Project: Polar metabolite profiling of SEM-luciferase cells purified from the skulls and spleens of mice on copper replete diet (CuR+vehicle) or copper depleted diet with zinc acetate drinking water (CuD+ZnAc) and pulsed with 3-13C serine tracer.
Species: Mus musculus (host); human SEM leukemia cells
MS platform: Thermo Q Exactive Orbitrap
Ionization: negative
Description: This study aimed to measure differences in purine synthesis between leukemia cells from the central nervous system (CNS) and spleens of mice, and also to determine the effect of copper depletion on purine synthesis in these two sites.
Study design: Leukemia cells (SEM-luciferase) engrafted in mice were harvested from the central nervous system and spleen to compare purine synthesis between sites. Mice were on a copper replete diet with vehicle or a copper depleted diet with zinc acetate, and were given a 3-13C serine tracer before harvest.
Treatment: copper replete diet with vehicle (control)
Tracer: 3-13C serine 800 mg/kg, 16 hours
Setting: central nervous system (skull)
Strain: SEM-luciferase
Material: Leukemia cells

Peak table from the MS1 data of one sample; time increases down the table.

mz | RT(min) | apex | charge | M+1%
378.983 | 2.43 | 4.1e5 | - | -
194.007 | 2.43 | 2.8e5 | - | -
407.003 | 2.45 | 1.3e6 | 1 | 22
151.040 | 2.45 | 7.5e5 | - | -
122.995 | 2.45 | 5.7e5 | - | -
132.057 | 2.45 | 5.0e5 | - | -
254.014 | 2.45 | 4.7e5 | - | -
284.024 | 2.45 | 2.9e5 | - | -
342.168 | 2.45 | 2.5e5 | - | -
94.993 | 2.45 | 2.3e5 | - | -
165.993 | 2.47 | 3.6e6 | 1 | 6
101.061 | 2.47 | 1.5e6 | - | -
147.057 | 2.47 | 7.1e5 | - | -
138.990 | 2.47 | 3.9e5 | - | -
123.902 | 2.47 | 3.8e5 | - | -
574.133 | 2.47 | 3.4e5 | - | -
277.145 | 2.47 | 2.8e5 | - | -
363.013 | 2.47 | 2.6e5 | - | -
325.169 | 2.47 | 2.2e5 | - | -
261.938 | 2.49 | 2.4e6 | - | -
179.001 | 2.49 | 1.4e6 | - | -
210.024 | 2.49 | 1.3e6 | - | -
413.944 | 2.49 | 7.6e5 | - | -
415.009 | 2.49 | 6.2e5 | - | -
282.008 | 2.49 | 4.9e5 | - | -
382.986 | 2.49 | 2.9e5 | - | -
126.012 | 2.50 | 3.1e6 | - | -
115.040 | 2.50 | 2.3e6 | - | -
178.984 | 2.50 | 1.6e6 | - | -
128.009 | 2.50 | 9.0e5 | - | -
399.944 | 2.50 | 6.3e5 | - | -
310.004 | 2.50 | 5.9e5 | - | -
847.006 | 2.50 | 5.6e5 | - | -
178.052 | 2.50 | 4.5e5 | - | -
238.019 | 2.50 | 4.2e5 | - | -
71.890 | 2.50 | 4.2e5 | - | -
262.975 | 2.50 | 3.8e5 | - | -
164.982 | 2.50 | 3.0e5 | - | -
112.986 | 2.52 | 3.1e6 | - | -
188.093 | 2.52 | 1.1e6 | - | -
135.003 | 2.52 | 7.6e5 | - | -
180.013 | 2.52 | 3.9e5 | - | -
96.009 | 2.52 | 3.9e5 | - | -
290.991 | 2.52 | 3.7e5 | - | -
135.987 | 2.54 | 2.4e6 | - | -
130.018 | 2.54 | 4.6e5 | - | -
113.025 | 2.54 | 4.3e5 | - | -
225.982 | 2.54 | 4.2e5 | - | -
124.003 | 2.54 | 2.7e5 | - | -
71.889 | 2.54 | 2.6e5 | - | -
91.022 | 2.56 | 1.4e6 | - | -
135.030 | 2.56 | 1.2e6 | - | -
151.998 | 2.56 | 6.1e5 | - | -
288.110 | 2.56 | 4.6e5 | - | -
178.928 | 2.56 | 4.5e5 | - | -
222.015 | 2.56 | 3.6e5 | - | -
227.166 | 2.56 | 3.3e5 | - | -
269.249 | 2.56 | 3.3e5 | - | -
192.051 | 2.56 | 3.1e5 | - | -
142.051 | 2.56 | 3.1e5 | - | -
239.130 | 2.56 | 2.9e5 | - | -
186.114 | 2.58 | 9.8e5 | - | -
158.083 | 2.58 | 4.9e5 | - | -
316.012 | 2.58 | 3.2e5 | - | -
548.967 | 2.58 | 2.5e5 | - | -
368.967 | 2.60 | 8.5e5 | - | -
384.964 | 2.60 | 5.3e5 | - | -
165.989 | 2.60 | 4.1e5 | - | -
199.961 | 2.60 | 4.1e5 | - | -
275.105 | 2.60 | 3.4e5 | - | -
108.022 | 2.60 | 3.4e5 | - | -
298.142 | 2.60 | 3.4e5 | - | -
236.106 | 2.60 | 2.8e5 | - | -
397.948 | 2.62 | 4.1e6 | - | -
179.001 | 2.62 | 1.6e6 | - | -
243.034 | 2.62 | 4.6e5 | - | -
166.015 | 2.62 | 3.7e5 | - | -
138.990 | 2.62 | 3.1e5 | - | -
85.030 | 2.62 | 2.7e5 | - | -
170.119 | 2.62 | 2.5e5 | - | -
166.985 | 2.64 | 2.1e6 | - | -
322.981 | 2.64 | 1.5e6 | - | -
533.993 | 2.64 | 5.3e5 | - | -
306.966 | 2.64 | 3.9e5 | - | -
101.036 | 2.64 | 3.1e5 | - | -
165.020 | 2.64 | 2.7e5 | - | -
200.003 | 2.66 | 5.4e5 | - | -
83.014 | 2.68 | 2.5e6 | - | -
179.989 | 2.68 | 1.3e6 | - | -
96.999 | 2.68 | 9.6e5 | - | -
765.574 | 2.68 | 2.9e5 | - | -
150.990 | 2.70 | 3.3e6 | - | -
442.933 | 2.70 | 1.6e6 | - | -
154.985 | 2.70 | 1.4e6 | - | -
176.039 | 2.70 | 1.1e6 | - | -
84.009 | 2.70 | 4.6e5 | - | -
227.104 | 2.70 | 4.2e5 | - | -
163.982 | 2.70 | 3.5e5 | - | -
302.061 | 2.70 | 3.4e5 | - | -
163.986 | 2.70 | 3.2e5 | - | -
195.004 | 2.72 | 3.0e6 | - | -
137.998 | 2.72 | 7.0e5 | - | -
123.015 | 2.72 | 6.5e5 | - | -
173.018 | 2.72 | 5.7e5 | - | -
120.009 | 2.73 | 2.2e6 | - | -
396.972 | 2.73 | 1.8e6 | - | -
117.056 | 2.73 | 1.7e6 | - | -
144.031 | 2.73 | 6.5e5 | - | -
179.992 | 2.75 | 1.5e6 | - | -
461.909 | 2.75 | 1.4e6 | - | -
392.987 | 2.75 | 1.1e6 | - | -
398.953 | 2.75 | 7.9e5 | - | -
194.007 | 2.75 | 4.7e5 | - | -
150.986 | 2.77 | 3.0e6 | - | -
139.990 | 2.77 | 2.5e6 | - | -
106.041 | 2.77 | 2.3e6 | - | -
151.006 | 2.77 | 1.2e6 | - | -
107.037 | 2.77 | 1.1e6 | - | -
244.946 | 2.77 | 1.1e6 | - | -
165.997 | 2.77 | 9.7e5 | - | -
209.003 | 2.77 | 8.4e5 | - | -
177.997 | 2.77 | 7.2e5 | - | -
181.000 | 2.77 | 4.1e5 | - | -
121.052 | 2.77 | 4.1e5 | - | -
151.964 | 2.79 | 3.8e6 | - | -
168.967 | 2.79 | 1.7e6 | - | -
414.921 | 2.79 | 1.1e6 | - | -
166.055 | 2.79 | 9.9e5 | - | -
140.972 | 2.79 | 9.8e5 | - | -
194.987 | 2.79 | 9.3e5 | - | -
118.030 | 2.79 | 7.2e5 | - | -
162.993 | 2.79 | 6.9e5 | - | -
462.902 | 2.79 | 6.8e5 | - | -
450.916 | 2.79 | 4.8e5 | - | -
127.976 | 2.81 | 8.6e5 | - | -
137.036 | 2.81 | 8.2e5 | - | -
95.992 | 2.81 | 6.5e5 | - | -
127.968 | 2.81 | 6.0e5 | - | -
132.013 | 2.81 | 5.8e5 | - | -
139.964 | 2.83 | 1.9e6 | - | -
181.992 | 2.83 | 1.9e6 | - | -
404.930 | 2.83 | 1.0e6 | - | -
122.003 | 2.83 | 9.7e5 | - | -
308.960 | 2.83 | 8.5e5 | - | -
854.889 | 2.85 | 2.9e6 | - | -
260.923 | 2.85 | 2.5e6 | - | -
124.012 | 2.85 | 2.1e6 | - | -
290.980 | 2.85 | 1.9e6 | - | -
202.109 | 2.85 | 1.9e6 | - | -
490.883 | 2.85 | 1.4e6 | - | -
148.024 | 2.85 | 9.5e5 | - | -
183.067 | 2.85 | 6.0e5 | - | -
169.008 | 2.85 | 5.8e5 | - | -
141.956 | 2.87 | 3.9e6 | - | -
261.959 | 2.87 | 3.7e6 | - | -
92.014 | 2.87 | 3.6e6 | - | -
384.944 | 2.87 | 2.9e6 | - | -
430.930 | 2.87 | 2.3e6 | - | -
187.949 | 2.87 | 2.1e6 | - | -
155.963 | 2.87 | 1.9e6 | - | -
216.934 | 2.87 | 1.4e6 | - | -
110.987 | 2.87 | 1.4e6 | - | -
335.947 | 2.87 | 1.0e6 | - | -
448.920 | 2.89 | 3.4e6 | - | -
199.949 | 2.89 | 2.2e6 | - | -
172.954 | 2.89 | 1.8e6 | - | -
79.019 | 2.89 | 1.8e6 | - | -
129.020 | 2.89 | 1.6e6 | - | -
143.959 | 2.89 | 1.6e6 | - | -
213.963 | 2.89 | 1.1e6 | - | -
127.964 | 2.89 | 8.3e5 | - | -
134.007 | 2.91 | 1.8e6 | - | -
137.979 | 2.91 | 1.7e6 | - | -
116.964 | 2.91 | 1.4e6 | - | -
383.967 | 2.91 | 1.3e6 | - | -
106.736 | 2.91 | 8.1e5 | - | -
128.964 | 2.93 | 3.6e6 | - | -
383.952 | 2.93 | 2.6e6 | - | -
321.966 | 2.93 | 2.2e6 | - | -
291.950 | 2.93 | 2.0e6 | - | -
382.974 | 2.93 | 1.8e6 | - | -
379.993 | 2.93 | 1.5e6 | - | -
130.932 | 2.93 | 1.3e6 | - | -
108.976 | 2.94 | 4.4e6 | - | -
95.014 | 2.94 | 3.0e6 | - | -
185.961 | 2.94 | 2.8e6 | - | -
107.014 | 2.94 | 1.1e6 | - | -
105.976 | 2.94 | 7.7e5 | - | -
98.991 | 2.96 | 3.3e6 | - | -
169.988 | 2.96 | 3.1e6 | - | -
844.898 | 2.96 | 1.7e6 | - | -
109.987 | 2.96 | 1.5e6 | - | -
302.967 | 2.98 | 2.5e6 | - | -
395.180 | 2.98 | 1.5e6 | - | -
241.975 | 2.98 | 1.4e6 | - | -
92.998 | 3.02 | 3.4e6 | - | -
84.976 | 3.02 | 3.1e6 | - | -
154.996 | 3.02 | 3.1e6 | - | -
589.778 | 3.02 | 3.0e6 | - | -
184.957 | 3.02 | 1.9e6 | - | -
